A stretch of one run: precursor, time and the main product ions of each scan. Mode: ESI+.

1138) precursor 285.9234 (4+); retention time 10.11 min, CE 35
147.067;8 229.767;9 231.002;12 234.686;28 251.291;57 254.041;56 260.277;15 270.416;27 274.868;13 277.424;100 298.327;11 311.851;67 326.418;54 332.401;28 338.404;57 380.501;21 382.424;17 429.602;10

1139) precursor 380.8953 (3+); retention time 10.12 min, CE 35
251.205;15 260.376;5 284.202;6 303.523;5 311.851;100 365.361;8 369.402;22 371.519;10 429.561;18 489.107;73 498.075;21 501.476;9 507.064;21 519.427;53 520.401;8 541.432;7 622.436;19 623.516;6

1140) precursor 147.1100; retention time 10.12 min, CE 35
129.197;14 130.026;100

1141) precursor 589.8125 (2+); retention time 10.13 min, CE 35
393.072;6 440.490;4 503.051;5 508.505;11 512.006;8 517.102;40 518.053;4 560.195;8 569.031;5 571.776;3 572.704;15 573.418;4 581.332;100 582.079;42 1022.647;3

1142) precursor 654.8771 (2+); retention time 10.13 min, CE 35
517.501;46 518.400;37 544.251;44 557.884;59 581.351;78 582.246;76 591.409;70 592.028;66 593.211;56 600.243;37 601.228;37 605.727;100 609.321;50 610.025;51 610.686;91 631.439;65 633.021;38 636.502;68

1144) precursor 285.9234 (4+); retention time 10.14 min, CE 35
229.882;9 234.641;27 251.313;60 253.973;54 260.275;13 270.316;23 274.801;22 277.401;100 298.360;9 303.204;11 311.885;72 326.530;71 332.387;29 338.430;72 380.447;26 382.376;18 412.427;12 429.622;12

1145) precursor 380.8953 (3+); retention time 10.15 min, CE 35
146.986;8 231.101;9 251.164;18 303.247;9 311.837;100 360.258;7 364.278;8 365.384;16 369.511;25 371.447;10 429.608;18 488.960;54 489.587;27 497.932;16 507.116;20 519.395;53 520.440;12 622.407;19

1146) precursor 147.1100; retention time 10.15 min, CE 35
129.032;11 129.966;100

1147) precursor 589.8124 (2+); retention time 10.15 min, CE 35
392.919;3 502.940;8 508.670;18 512.114;9 517.018;34 517.955;5 551.697;3 559.967;4 560.930;4 572.330;9 573.137;8 581.346;100 582.132;51 797.577;3

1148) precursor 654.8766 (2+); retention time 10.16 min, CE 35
470.634;35 543.844;29 557.059;72 561.993;53 567.358;34 573.397;34 579.300;27 581.793;100 582.619;64 590.023;43 600.976;75 605.070;34 606.059;78 609.088;97 612.110;46 646.164;38 683.799;31 783.157;50

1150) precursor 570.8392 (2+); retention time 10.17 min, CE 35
284.152;17 412.357;6 489.116;100 498.131;18 506.948;8 519.426;12 553.350;9 561.955;48 562.602;60 622.416;12 729.499;15 730.650;8 759.497;7 857.641;53 858.697;21 887.614;12 888.535;6 994.613;6

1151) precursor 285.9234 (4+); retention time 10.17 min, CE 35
147.040;9 231.226;8 234.582;25 248.063;7 251.269;46 254.008;48 260.149;11 270.277;23 274.810;13 277.365;100 311.916;63 326.510;66 332.361;32 338.404;46 365.244;8 380.254;15 382.378;16 458.528;9

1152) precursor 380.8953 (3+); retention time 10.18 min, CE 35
146.937;6 231.143;6 251.317;20 311.857;100 338.533;8 360.221;5 365.453;12 369.479;25 371.461;10 429.568;13 489.103;84 498.081;23 501.562;8 507.099;30 519.437;57 520.539;14 622.442;17 623.425;7

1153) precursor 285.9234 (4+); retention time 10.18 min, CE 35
147.024;9 229.828;9 234.520;23 251.334;67 254.091;54 260.241;11 270.343;18 274.910;20 277.477;100 290.973;8 296.693;9 303.212;10 311.892;74 326.468;65 332.410;25 338.427;65 380.476;16 382.483;12

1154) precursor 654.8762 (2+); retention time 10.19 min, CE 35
486.199;27 509.354;14 513.724;57 535.984;36 581.026;5 589.915;41 590.622;46 606.204;57 610.354;100 631.806;50 636.455;16 676.389;16 785.643;20

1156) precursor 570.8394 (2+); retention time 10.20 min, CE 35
284.241;12 364.455;6 412.280;5 489.087;78 498.182;21 507.014;5 519.443;11 553.290;11 562.211;100 563.004;9 622.467;11 729.543;13 746.595;5 759.535;12 857.678;51 858.694;20 887.552;10 994.697;6

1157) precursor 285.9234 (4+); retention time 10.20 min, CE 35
147.029;10 229.566;8 234.555;25 251.293;61 253.998;54 260.229;14 270.380;15 275.002;12 277.431;100 303.298;15 311.763;60 312.421;19 326.465;64 332.511;39 338.479;62 380.305;13 382.328;17 429.545;11

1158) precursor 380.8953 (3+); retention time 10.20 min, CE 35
231.167;6 251.308;17 284.162;7 303.129;6 311.905;100 364.388;6 365.395;10 369.466;27 371.567;12 429.632;18 489.122;61 490.007;8 498.227;21 507.127;23 519.400;43 520.429;15 541.723;6 622.459;17

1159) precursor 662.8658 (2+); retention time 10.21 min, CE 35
409.134;11 509.014;27 515.529;24 516.410;70 565.385;16 581.935;61 582.543;47 588.190;23 596.626;24 603.407;24 615.972;12 618.096;62 636.012;22 639.584;15 640.615;22 644.956;100 645.590;29 654.086;25

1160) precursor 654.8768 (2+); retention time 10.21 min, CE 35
391.353;11 486.320;7 491.135;15 509.156;53 513.496;11 523.322;13 582.050;100 590.244;9 597.934;9 600.088;16 601.094;7 601.879;9 609.084;10 609.709;14 611.583;11 637.608;13 638.582;18 646.028;8

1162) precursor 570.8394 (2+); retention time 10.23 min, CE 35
284.178;13 364.349;8 412.334;8 480.217;8 489.116;98 498.105;24 507.122;7 519.413;14 553.319;10 562.220;100 563.049;7 622.473;12 729.592;12 759.453;9 857.715;57 858.750;18 887.543;11 994.739;6

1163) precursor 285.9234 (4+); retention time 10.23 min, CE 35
147.007;11 231.033;7 234.669;17 251.294;44 254.126;47 260.293;14 270.296;18 271.229;8 274.795;12 277.392;100 311.845;66 326.450;67 332.555;25 338.487;58 380.403;17 382.327;14 429.500;14 458.348;7

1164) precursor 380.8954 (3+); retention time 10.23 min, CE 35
231.130;6 251.289;19 284.231;6 303.191;9 311.889;100 365.288;8 369.394;21 371.551;9 429.527;17 489.121;71 489.995;6 498.011;14 507.075;21 519.405;52 520.385;15 541.594;11 622.433;17 623.387;9

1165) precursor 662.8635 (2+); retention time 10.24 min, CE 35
501.445;13 515.867;33 516.548;57 517.366;12 573.128;19 581.837;89 582.579;48 589.053;25 590.031;16 594.004;31 596.411;14 602.608;19 613.641;21 614.853;17 618.595;21 644.987;100 645.634;37 654.006;35

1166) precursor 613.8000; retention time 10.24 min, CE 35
408.362;14 467.176;42 467.931;38 495.428;29 499.888;14 516.398;18 540.220;100 541.011;28 564.396;23 567.414;56 568.286;24 569.460;49 588.698;15 593.652;23 595.419;16 596.375;15 599.519;20 605.683;24

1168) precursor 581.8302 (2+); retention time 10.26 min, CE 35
495.124;5 500.109;17 509.080;31 552.364;6 564.703;13 573.314;100 574.008;16 909.586;6 1006.669;6 1007.570;3

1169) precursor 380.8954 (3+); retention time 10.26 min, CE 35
251.298;23 284.250;9 311.737;100 312.353;39 338.354;10 364.326;9 365.469;11 369.398;33 371.590;9 429.538;19 489.121;85 489.939;8 498.086;24 507.137;26 519.446;59 520.423;13 541.567;8 622.432;23

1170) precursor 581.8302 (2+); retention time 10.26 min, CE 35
495.208;5 500.156;15 509.158;27 509.919;3 518.089;4 552.568;6 564.702;9 573.255;100 574.124;37 909.693;6 1006.573;5 1007.779;4

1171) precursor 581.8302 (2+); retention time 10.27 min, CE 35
500.155;13 509.095;28 509.997;5 552.584;6 564.162;3 565.073;4 573.279;100 574.187;39 909.627;7 1006.672;7 1007.741;3

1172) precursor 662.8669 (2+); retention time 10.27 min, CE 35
409.114;11 505.313;19 506.301;9 515.009;11 516.265;48 530.431;8 582.004;48 589.238;38 590.114;10 594.237;39 600.050;10 601.361;9 603.212;18 615.505;11 636.332;11 645.187;100 653.859;20 819.584;19

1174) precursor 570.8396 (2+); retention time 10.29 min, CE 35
284.132;15 364.253;6 489.110;88 489.973;9 497.942;16 498.652;16 506.942;6 519.505;14 553.310;6 562.218;100 563.045;25 622.464;13 729.592;12 746.663;5 759.519;7 857.685;52 858.624;22 887.607;8

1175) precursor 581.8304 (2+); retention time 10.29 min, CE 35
494.950;4 500.158;21 509.100;33 552.381;4 564.322;5 564.945;7 573.220;100 573.988;15 909.700;3 1006.628;9

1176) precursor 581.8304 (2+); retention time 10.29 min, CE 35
495.124;4 500.140;20 500.949;4 509.156;29 552.383;6 564.324;4 565.154;8 573.300;100 574.122;24 781.552;3 909.679;5 1006.689;5 1007.756;5

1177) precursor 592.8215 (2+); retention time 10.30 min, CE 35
511.637;9 515.136;7 520.134;14 562.794;4 563.597;7 572.099;7 575.286;3 576.219;6 584.340;100 584.974;31

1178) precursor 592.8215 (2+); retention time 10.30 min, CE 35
511.271;5 512.127;4 515.140;7 520.195;15 563.309;9 564.073;3 572.204;7 575.312;3 576.097;7 584.360;100 585.083;47

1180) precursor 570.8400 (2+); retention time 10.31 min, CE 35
254.238;6 284.140;12 489.102;90 489.944;10 498.135;17 506.983;9 519.435;15 562.216;100 563.106;21 622.491;9 729.495;8 730.595;8 746.585;6 759.490;7 857.621;50 858.667;22 887.603;8 994.674;6

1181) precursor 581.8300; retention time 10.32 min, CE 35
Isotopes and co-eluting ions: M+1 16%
495.173;6 500.158;19 508.940;23 509.579;11 518.130;4 552.576;7 564.595;10 573.285;100 574.024;13

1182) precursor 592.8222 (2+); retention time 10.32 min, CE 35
511.315;7 515.071;6 520.114;16 563.249;10 572.048;4 575.643;10 584.321;100 584.971;28 1028.642;4

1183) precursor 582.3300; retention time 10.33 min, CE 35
491.340;4 495.056;4 500.145;16 500.989;5 509.130;30 518.105;5 552.571;5 565.177;8 573.310;100 574.056;31

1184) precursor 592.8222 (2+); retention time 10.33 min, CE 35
511.560;13 514.913;4 515.643;4 520.151;16 563.440;14 572.202;7 575.821;11 584.292;100 585.034;58 1028.751;3

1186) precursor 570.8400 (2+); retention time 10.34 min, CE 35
254.266;7 284.152;11 364.327;8 489.115;100 490.002;9 498.111;21 507.068;13 519.461;16 553.211;7 561.945;57 562.639;71 622.423;11 729.558;13 759.542;7 760.447;7 857.690;55 858.704;29 887.563;9

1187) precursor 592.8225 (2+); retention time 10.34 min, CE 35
511.354;8 512.031;3 515.070;9 520.123;19 563.277;9 572.189;8 575.922;11 584.355;100 585.057;35

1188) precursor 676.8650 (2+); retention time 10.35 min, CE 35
508.372;14 509.321;4 522.475;5 523.230;6 530.208;5 598.517;5 603.956;100 825.182;5 925.350;8

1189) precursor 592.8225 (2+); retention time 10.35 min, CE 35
511.443;8 515.105;4 520.101;19 563.355;10 564.165;5 572.066;6 575.681;8 576.478;5 584.333;100 585.133;44

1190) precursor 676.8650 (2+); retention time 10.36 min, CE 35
603.955;100

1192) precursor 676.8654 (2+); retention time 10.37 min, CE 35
427.385;4 481.059;6 507.444;5 508.446;6 509.399;8 522.398;3 527.290;4 530.263;9 603.425;17 604.053;100 630.353;7 826.414;4 925.429;5

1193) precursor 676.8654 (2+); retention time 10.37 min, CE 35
603.986;100

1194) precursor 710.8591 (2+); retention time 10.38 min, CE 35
563.946;24 574.244;100 575.272;87 593.402;16 627.251;17 637.349;92 638.048;28 642.248;55 643.254;82 644.687;17 661.506;28 664.331;22 665.104;18 687.813;61 692.350;47 778.892;17 893.224;20 993.128;27

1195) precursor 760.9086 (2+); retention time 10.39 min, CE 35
524.411;10 527.080;13 592.464;9 596.479;7 614.384;82 615.089;7 618.636;13 624.892;19 628.336;13 688.085;30 692.270;100 693.369;26 713.264;9 714.295;12 743.532;8 815.383;10 1007.367;7 1029.382;14

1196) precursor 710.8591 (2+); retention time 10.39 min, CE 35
338.026;10 427.305;11 555.327;11 575.304;100 637.105;15 638.365;28 643.175;61 644.791;12 665.059;25 683.392;17 687.940;67 732.265;11 749.690;13 859.265;8 895.331;16 922.691;10 927.500;16 978.237;12

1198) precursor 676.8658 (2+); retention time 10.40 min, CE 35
427.036;4 507.275;11 508.328;26 509.343;10 522.348;5 523.317;6 527.328;6 528.339;4 530.458;12 540.195;5 541.036;6 603.989;100 609.021;15 630.352;4 653.339;5 654.021;5 825.360;8 925.373;4

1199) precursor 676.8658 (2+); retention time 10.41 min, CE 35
541.096;4 603.950;100 608.945;3

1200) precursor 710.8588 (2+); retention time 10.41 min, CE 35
427.307;11 527.359;10 542.180;9 564.115;9 574.341;100 575.233;67 612.417;8 636.888;13 637.565;59 642.250;44 643.038;60 664.317;23 687.895;13 692.299;16 757.542;11 893.417;12 993.146;12 994.265;16

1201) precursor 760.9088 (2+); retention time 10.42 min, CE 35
457.483;18 527.023;20 592.592;18 614.367;36 615.268;13 624.316;31 625.215;18 640.248;16 673.676;13 687.709;33 689.030;18 692.317;100 693.151;84 714.326;62 715.036;23 716.516;18 831.500;19 1093.006;18

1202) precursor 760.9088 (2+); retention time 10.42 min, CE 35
488.966;6 501.277;6 527.349;4 557.244;12 581.104;9 615.008;10 624.503;6 625.113;100 632.139;6 692.848;18 693.507;57 715.248;16 727.399;10 738.230;6 743.194;5 744.454;4 890.642;7 1161.683;6

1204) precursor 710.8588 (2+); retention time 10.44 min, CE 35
531.068;22 537.415;12 574.199;66 575.241;100 625.065;13 626.523;10 637.332;59 642.520;31 643.217;19 664.050;21 665.233;13 687.347;40 688.025;14 692.182;9 692.850;24 746.145;9 757.053;12 802.816;10

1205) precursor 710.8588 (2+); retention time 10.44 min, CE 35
427.095;5 507.018;4 526.141;3 573.979;7 575.249;100 621.046;4 637.257;12 638.007;16 642.102;5 643.180;48 665.226;11 687.698;16 688.544;9 693.298;5 731.172;3 892.323;4 895.528;4 994.466;6

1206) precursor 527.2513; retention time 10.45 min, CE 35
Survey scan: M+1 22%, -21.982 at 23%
191.152;18 359.163;100

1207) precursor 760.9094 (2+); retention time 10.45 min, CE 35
357.358;11 557.342;17 625.113;100 672.468;14 687.594;24 689.458;27 692.327;82 693.163;15 714.151;22 714.840;16 717.179;12 718.206;12 821.234;29 844.075;12 846.194;17 971.342;17 1090.386;14 1092.965;17

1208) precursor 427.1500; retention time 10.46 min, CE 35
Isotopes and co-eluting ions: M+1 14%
191.059;3 359.186;100

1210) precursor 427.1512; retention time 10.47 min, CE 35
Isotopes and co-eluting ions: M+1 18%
359.175;100

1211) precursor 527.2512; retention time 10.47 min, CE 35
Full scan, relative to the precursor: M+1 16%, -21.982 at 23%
191.008;14 359.164;100

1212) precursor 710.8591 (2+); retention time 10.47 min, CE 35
506.851;5 530.848;4 574.453;8 575.105;100 626.830;8 637.739;16 638.602;3 642.485;5 643.142;49 644.929;4 664.652;4 665.286;6 687.816;17 957.820;3 994.001;4

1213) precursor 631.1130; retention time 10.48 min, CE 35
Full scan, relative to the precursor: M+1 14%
359.279;4 427.226;54 495.028;77 562.945;100

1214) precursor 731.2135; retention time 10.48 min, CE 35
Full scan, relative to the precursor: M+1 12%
427.217;6 527.265;42 595.140;64 663.153;100

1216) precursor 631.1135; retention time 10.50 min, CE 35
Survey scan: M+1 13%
359.265;3 427.237;66 495.096;84 562.982;100

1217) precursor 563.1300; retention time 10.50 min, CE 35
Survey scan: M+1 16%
427.177;100 495.066;10

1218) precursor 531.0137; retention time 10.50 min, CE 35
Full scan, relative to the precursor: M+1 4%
327.073;29 394.895;44 462.846;100

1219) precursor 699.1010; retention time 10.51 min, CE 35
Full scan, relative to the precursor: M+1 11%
427.156;24 495.016;5 562.972;100 626.152;33 631.056;96

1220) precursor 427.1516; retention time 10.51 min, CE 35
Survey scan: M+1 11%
359.195;100

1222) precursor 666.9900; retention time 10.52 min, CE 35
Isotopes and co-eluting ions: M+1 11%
395.010;3 463.020;10 530.976;100 598.888;10

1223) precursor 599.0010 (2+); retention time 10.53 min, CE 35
327.027;17 453.006;3 462.922;87 530.904;100

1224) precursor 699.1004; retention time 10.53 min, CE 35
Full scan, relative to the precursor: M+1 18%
427.156;25 494.969;8 563.070;84 625.906;23 626.572;9 631.007;100

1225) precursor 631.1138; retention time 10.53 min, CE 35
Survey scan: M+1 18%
359.201;4 427.237;60 495.036;77 562.993;100

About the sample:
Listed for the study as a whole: food metagenome, blank sample
Acquired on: LTQ-FT (Thermo Fisher Scientific)
Sample: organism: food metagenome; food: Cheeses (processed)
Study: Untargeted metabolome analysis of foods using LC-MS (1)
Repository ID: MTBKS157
